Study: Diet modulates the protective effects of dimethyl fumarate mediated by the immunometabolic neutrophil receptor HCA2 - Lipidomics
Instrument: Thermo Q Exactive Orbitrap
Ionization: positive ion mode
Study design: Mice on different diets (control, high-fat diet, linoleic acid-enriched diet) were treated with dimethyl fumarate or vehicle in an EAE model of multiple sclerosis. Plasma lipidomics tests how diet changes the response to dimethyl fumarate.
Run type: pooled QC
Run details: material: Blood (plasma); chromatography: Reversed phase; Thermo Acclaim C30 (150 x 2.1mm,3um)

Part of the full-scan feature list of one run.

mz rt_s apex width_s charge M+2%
1834.503 1227 5.6e6 16 1 -
893.699 1227 4.7e6 19 1 40
945.714 1227 4.4e6 16 1 -
837.733 1227 1.6e6 11 - -
1081.686 1227 1.2e6 16 - -
1885.519 1227 6.9e5 27 - -
936.799 1229 7.2e6 27 1 -
1855.563 1229 1.5e6 27 1 -
916.745 1229 1.2e6 19 - -
535.471 1229 1.2e6 16 - -
1689.488 1229 1.1e6 11 - -
979.772 1232 6.6e6 16 1 -
782.723 1232 6.2e6 13 1 -
839.710 1232 5.8e6 11 1 -
563.503 1232 4.0e6 13 1 -
1720.461 1232 3.9e6 11 1 -
1005.788 1232 3.4e6 11 - -
561.487 1232 2.8e6 13 1 -
1694.443 1232 2.5e6 11 1 50
813.693 1232 2.5e6 11 1 -
1860.517 1232 2.4e6 22 1 -
915.741 1232 1.2e6 11 - -
891.742 1235 7.3e6 11 1 -
1831.561 1235 6.0e6 19 1 59
1077.929 1235 4.7e6 19 1 -
1747.478 1235 4.2e6 8 - -
651.534 1235 3.7e6 22 - -
966.823 1235 3.6e6 14 - -
1772.490 1235 3.3e6 8 - -
1857.581 1235 2.1e6 11 - -
589.518 1235 2.1e6 13 1 -
928.814 1238 6.7e6 11 - -
981.785 1238 5.2e6 16 1 -
1026.847 1238 4.6e6 19 - -
1863.539 1238 3.6e6 13 - -
965.821 1238 2.6e6 52 - -
997.742 1238 2.0e6 11 - -
1741.518 1240 6.1e6 14 1 77
833.748 1240 4.4e6 11 - -
1703.503 1240 4.1e6 8 - -
1767.529 1240 2.3e6 24 1 -
1660.442 1243 7.1e6 11 - -
521.456 1243 5.4e6 16 - -
1632.430 1243 5.2e6 11 1 -
1051.913 1243 3.6e6 22 1 -
1813.522 1246 8.3e6 22 - -
916.807 1246 7.5e6 11 1 -
801.692 1246 7.5e6 16 - -
495.441 1246 3.8e6 11 - -
652.538 1246 1.9e6 22 - -
339.289 1246 8.0e5 19 - -
1002.846 1248 8.3e6 33 1 -
938.817 1248 7.8e6 19 - -
629.549 1248 6.9e6 13 - -
947.726 1248 5.5e6 14 - -
895.717 1248 4.6e6 16 1 -
1834.585 1248 3.9e6 19 1 97
600.506 1251 5.4e6 11 - -
973.740 1251 3.0e6 16 - -
1695.530 1251 1.6e6 16 - -
563.503 1254 8.9e6 14 - -
1809.580 1254 8.2e6 19 1 79
909.791 1254 8.1e6 11 - -
930.828 1254 5.9e6 11 - -
1720.536 1254 4.4e6 13 - -
1745.550 1254 3.7e6 16 - -
921.730 1254 3.3e6 16 1 -
1028.861 1254 2.4e6 27 1 -
589.519 1256 7.1e6 11 - -
983.803 1256 5.8e6 13 1 -
653.550 1256 3.8e6 19 - -
1840.547 1256 3.5e6 16 1 -
537.488 1256 2.6e6 14 - -
617.551 1256 1.0e6 14 - -
940.830 1259 6.4e6 21 1 -
1004.862 1259 5.3e6 19 1 -
537.524 1259 3.8e6 8 - -
1065.934 1259 1.9e6 13 - -
1604.356 1262 8.4e6 11 1 -
1599.401 1262 7.3e6 10 1 -
702.618 1262 4.2e6 11 - -
1744.540 1264 7.6e6 16 - -
949.746 1264 5.2e6 10 - -
903.746 1264 4.9e6 13 - -
1552.327 1264 4.3e6 10 1 -
1160.033 1264 4.2e6 10 1 -
897.733 1264 4.1e6 19 - -
1812.600 1264 2.3e6 13 - -
911.805 1264 2.2e6 24 - -
885.793 1267 5.9e6 16 - -
631.566 1267 5.8e6 16 - -
1818.570 1267 4.3e6 8 - -
944.844 1267 4.1e6 13 - -
1079.946 1267 3.9e6 18 1 -
923.737 1267 1.8e6 19 - -
728.635 1270 8.0e6 8 - -
580.537 1270 4.7e6 16 - -
1523.370 1270 3.6e6 11 - -
1525.378 1270 3.4e6 8 - -
367.336 1270 1.1e6 41 - -
1549.384 1272 7.1e6 13 1 -
959.804 1272 5.1e6 19 - -
1387.201 1272 4.4e6 11 1 -
1342.147 1272 3.4e6 8 1 -
287.273 1275 8.8e6 16 1 -
1346.178 1275 8.5e6 8 1 50
895.771 1275 6.0e6 13 1 -
259.242 1275 5.1e6 16 - -
257.226 1275 5.0e6 8 - -
273.257 1275 4.5e6 11 - -
340.796 1275 4.2e6 8 2 -
313.288 1275 4.2e6 11 1 -
591.535 1275 4.1e6 14 1 -
341.047 1275 4.0e6 8 - -
921.792 1275 2.3e6 13 1 -
869.759 1275 2.0e6 13 - -
327.304 1275 2.0e6 11 - -
663.454 1275 1.7e6 72 - -
838.786 1278 8.6e6 13 1 -
808.775 1278 5.1e6 11 1 -
591.570 1278 2.9e6 11 - -
870.761 1278 2.7e6 11 - -
711.548 1278 2.2e6 11 - -
2713.329 1278 1.8e6 11 1 -
565.518 1278 1.7e6 13 - -
985.821 1278 1.2e6 16 - -
942.848 1281 8.8e6 14 1 -
1351.205 1281 8.4e6 11 1 63
782.759 1281 7.9e6 8 - -
537.524 1281 7.5e6 33 - -
834.792 1281 4.3e6 11 1 -
968.864 1281 2.3e6 16 1 -
1006.879 1281 2.2e6 32 1 -
873.773 1281 1.3e6 22 - -
1556.355 1283 8.0e6 8 1 -
1577.417 1283 6.6e6 22 - -
1551.395 1283 5.2e6 19 - -
565.555 1283 3.5e6 11 - -
1345.162 1286 5.5e6 11 - -
678.619 1286 4.5e6 14 1 -
961.820 1286 4.4e6 19 1 -
305.247 1286 4.2e6 14 - -
912.837 1286 1.1e6 17 - -
1988.783 1289 2.4e6 8 - -
271.242 1289 1.2e6 25 - -
287.273 1292 8.3e6 11 - -
1859.721 1292 8.2e6 8 1 -
259.242 1292 5.2e6 11 1 -
273.257 1292 4.7e6 14 1 -
257.226 1292 4.7e6 14 - -
313.289 1292 3.9e6 14 - -
614.586 1292 3.2e6 11 - -
299.273 1292 2.5e6 11 - -
261.257 1292 1.8e6 25 - -
1275.172 1292 1.4e6 17 - -
892.832 1294 8.5e6 11 1 -
1916.705 1294 6.6e6 14 1 101
723.604 1294 5.6e6 14 1 -
1212.147 1294 3.9e6 11 - -
2617.334 1294 1.9e6 11 1 -
2566.297 1294 1.6e6 14 1 -
856.812 1294 1.4e6 17 - -
1994.753 1297 7.6e6 11 1 110
1043.953 1297 6.8e6 17 1 39
944.863 1297 6.8e6 14 1 -
837.810 1297 4.9e6 11 - -
1978.805 1297 4.7e6 8 1 -
866.817 1297 4.4e6 14 1 -
563.540 1297 3.7e6 17 - -
841.762 1297 3.3e6 11 1 -
2015.812 1297 1.8e6 11 1 93
924.803 1297 1.1e6 28 1 -
830.799 1297 7.8e5 11 - -
810.791 1300 8.7e6 11 1 -
914.854 1300 6.8e6 14 1 -
589.555 1300 6.7e6 11 1 -
1372.190 1300 6.2e6 17 1 56
867.778 1300 4.9e6 11 - -
970.879 1300 4.7e6 11 1 -
815.746 1300 4.7e6 11 - -
654.619 1300 4.3e6 11 - -
1952.788 1300 4.2e6 11 - -
633.582 1300 3.5e6 14 - -
893.793 1300 3.2e6 11 1 -
1031.951 1300 2.3e6 11 - -
940.870 1300 2.2e6 20 1 -
1954.804 1300 2.1e6 8 - -
1925.771 1300 1.6e6 17 - -
1928.787 1300 9.0e5 11 - -
576.507 1300 8.2e5 22 - -
1081.959 1300 7.8e5 22 - -
823.756 1300 7.1e5 11 - -
829.799 1300 6.7e5 11 - -
963.835 1303 8.8e6 11 1 -
1277.189 1303 7.8e6 14 - -
1279.201 1303 5.4e6 25 1 -
1310.171 1303 4.4e6 11 - -
885.789 1303 4.4e6 11 - -
1946.739 1303 2.1e6 17 - -
1010.910 1303 1.7e6 20 - -
